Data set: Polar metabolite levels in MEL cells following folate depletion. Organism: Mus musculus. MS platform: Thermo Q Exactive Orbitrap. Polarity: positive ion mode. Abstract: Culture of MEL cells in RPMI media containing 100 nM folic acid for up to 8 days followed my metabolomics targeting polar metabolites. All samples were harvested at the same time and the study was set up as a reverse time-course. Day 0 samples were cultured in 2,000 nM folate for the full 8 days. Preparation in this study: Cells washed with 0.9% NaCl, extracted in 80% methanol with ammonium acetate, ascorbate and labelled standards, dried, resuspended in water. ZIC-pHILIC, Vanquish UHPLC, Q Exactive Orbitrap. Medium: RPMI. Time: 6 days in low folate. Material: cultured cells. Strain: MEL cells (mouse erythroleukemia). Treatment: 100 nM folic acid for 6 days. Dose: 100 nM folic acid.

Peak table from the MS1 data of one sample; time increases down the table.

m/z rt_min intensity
81.393 1.63 7.3e5
882.598 1.63 7.1e5
852.552 1.63 6.3e5
743.540 1.63 5.8e5
89.617 1.63 5.7e5
820.582 1.63 5.5e5
84.731 1.63 5.3e5
878.569 1.63 5.3e5
818.567 1.63 5.1e5
684.201 1.63 4.8e5
702.538 1.63 3.5e5
781.590 1.63 3.4e5
700.526 1.63 3.0e5
420.318 1.63 2.8e5
663.453 1.63 2.5e5
465.376 1.63 2.4e5
85.396 1.63 2.4e5
531.403 1.63 2.1e5
444.331 1.63 1.9e5
538.519 1.63 1.5e5
517.388 1.63 6.3e4
828.552 1.65 7.7e5
860.613 1.65 7.7e5
610.183 1.65 7.3e5
880.584 1.65 7.0e5
862.628 1.65 6.3e5
92.508 1.65 5.6e5
82.951 1.65 4.6e5
464.373 1.65 4.5e5
86.727 1.65 4.3e5
79.840 1.65 4.2e5
727.545 1.65 3.7e5
714.541 1.65 3.7e5
88.289 1.65 3.6e5
85.170 1.65 3.3e5
92.732 1.65 3.2e5
81.617 1.65 3.0e5
89.729 1.65 2.9e5
82.729 1.65 1.8e5
508.188 1.65 1.7e5
540.446 1.65 1.5e5
261.147 1.65 1.4e5
502.340 1.65 1.3e5
400.305 1.65 1.3e5
676.489 1.67 6.7e5
81.170 1.67 6.2e5
87.287 1.67 5.9e5
664.526 1.67 5.5e5
184.073 1.67 5.3e5
83.067 1.67 4.5e5
87.063 1.67 4.3e5
726.505 1.67 3.6e5
824.613 1.67 3.6e5
85.398 1.67 3.5e5
84.061 1.67 3.5e5
82.279 1.67 2.8e5
87.174 1.67 2.7e5
419.372 1.67 2.6e5
87.622 1.67 2.5e5
452.394 1.67 1.9e5
90.177 1.67 1.9e5
85.953 1.67 1.8e5
539.522 1.67 1.8e5
503.373 1.67 1.6e5
480.156 1.67 1.6e5
313.174 1.67 1.4e5
496.420 1.68 7.4e4
463.130 1.68 5.5e4
690.505 1.70 7.5e5
753.560 1.70 5.6e5
91.743 1.70 5.2e5
754.571 1.70 5.0e5
780.587 1.70 4.9e5
714.505 1.70 4.4e5
81.618 1.70 4.3e5
82.731 1.70 4.2e5
87.509 1.70 4.1e5
528.409 1.70 3.3e5
466.410 1.70 3.1e5
417.357 1.70 2.9e5
83.063 1.70 2.7e5
424.362 1.70 2.0e5
512.415 1.70 2.0e5
297.082 1.70 1.8e5
83.837 1.70 1.6e5
461.400 1.70 1.5e5
371.101 1.70 1.4e5
676.453 1.72 5.0e5
797.586 1.72 4.8e5
675.542 1.72 4.7e5
740.556 1.72 4.3e5
729.590 1.72 4.2e5
458.287 1.72 3.9e5
737.579 1.72 3.7e5
790.571 1.72 3.6e5
429.372 1.72 3.5e5
840.643 1.72 3.5e5
336.325 1.72 3.0e5
482.404 1.72 3.0e5
650.473 1.72 2.7e5
354.336 1.72 2.7e5
776.608 1.72 2.6e5
378.357 1.72 2.5e5
484.383 1.72 2.5e5
468.389 1.72 2.4e5
842.659 1.72 2.1e5
440.358 1.72 1.8e5
546.399 1.72 1.8e5
511.224 1.72 1.6e5
420.367 1.72 1.4e5
389.111 1.72 1.3e5
344.316 1.72 1.3e5
458.347 1.72 1.3e5
443.275 1.72 1.3e5
484.366 1.72 1.2e5
790.620 1.74 6.2e5
905.593 1.74 5.5e5
464.430 1.74 4.9e5
694.563 1.74 4.5e5
786.523 1.74 4.2e5
391.073 1.74 4.1e5
438.378 1.74 4.1e5
352.320 1.74 3.9e5
335.010 1.74 3.8e5
413.229 1.74 3.8e5
526.430 1.74 2.7e5
414.320 1.74 1.9e5
510.435 1.74 1.9e5
502.373 1.74 1.8e5
450.414 1.74 1.7e5
370.295 1.74 1.6e5
418.361 1.74 1.4e5
361.235 1.74 1.4e5
505.411 1.74 1.4e5
454.373 1.74 1.4e5
371.182 1.74 1.4e5
415.245 1.75 6.5e4
459.291 1.75 5.5e4
816.640 1.77 4.2e5
689.558 1.77 3.3e5
508.303 1.77 2.7e5
465.434 1.77 2.6e5
397.378 1.77 2.6e5
305.178 1.77 2.5e5
394.352 1.77 2.5e5
489.359 1.77 2.5e5
350.326 1.77 2.2e5
432.368 1.77 2.0e5
432.237 1.77 1.9e5
460.399 1.77 1.5e5
506.287 1.77 1.5e5
369.351 1.77 1.4e5
533.306 1.77 1.3e5
362.362 1.77 1.2e5
322.237 1.77 1.6e5
524.334 1.77 7.3e4
388.211 1.77 5.4e4
423.323 1.79 6.7e5
785.649 1.79 6.4e5
528.272 1.79 5.6e5
550.386 1.79 5.1e5
374.062 1.79 5.0e5
601.334 1.79 3.7e5
463.418 1.79 3.5e5
392.253 1.79 3.4e5
324.216 1.79 3.2e5
550.350 1.79 3.2e5
402.224 1.79 3.1e5
406.352 1.79 2.4e5
409.280 1.79 2.4e5
532.385 1.79 2.3e5
277.199 1.79 1.9e5
432.250 1.79 1.8e5
396.331 1.79 1.8e5
410.346 1.79 1.6e5
467.332 1.79 1.5e5
363.289 1.79 1.4e5
274.256 1.79 1.4e5
366.321 1.79 1.4e5
377.325 1.79 1.4e5
308.279 1.79 1.3e5
372.065 1.80 5.0e5
433.330 1.80 2.2e5
490.375 1.80 1.9e5
381.340 1.80 1.6e5
451.354 1.80 9.2e4
401.341 1.80 7.6e4
287.148 1.80 6.2e4
391.229 1.82 6.3e5
327.007 1.82 5.7e5
731.604 1.82 4.1e5
422.383 1.82 3.8e5
388.245 1.82 3.4e5
460.269 1.82 3.2e5
313.143 1.82 2.9e5
569.342 1.82 2.7e5
776.641 1.82 2.7e5
524.298 1.82 2.6e5
861.616 1.82 2.6e5
357.166 1.82 2.6e5
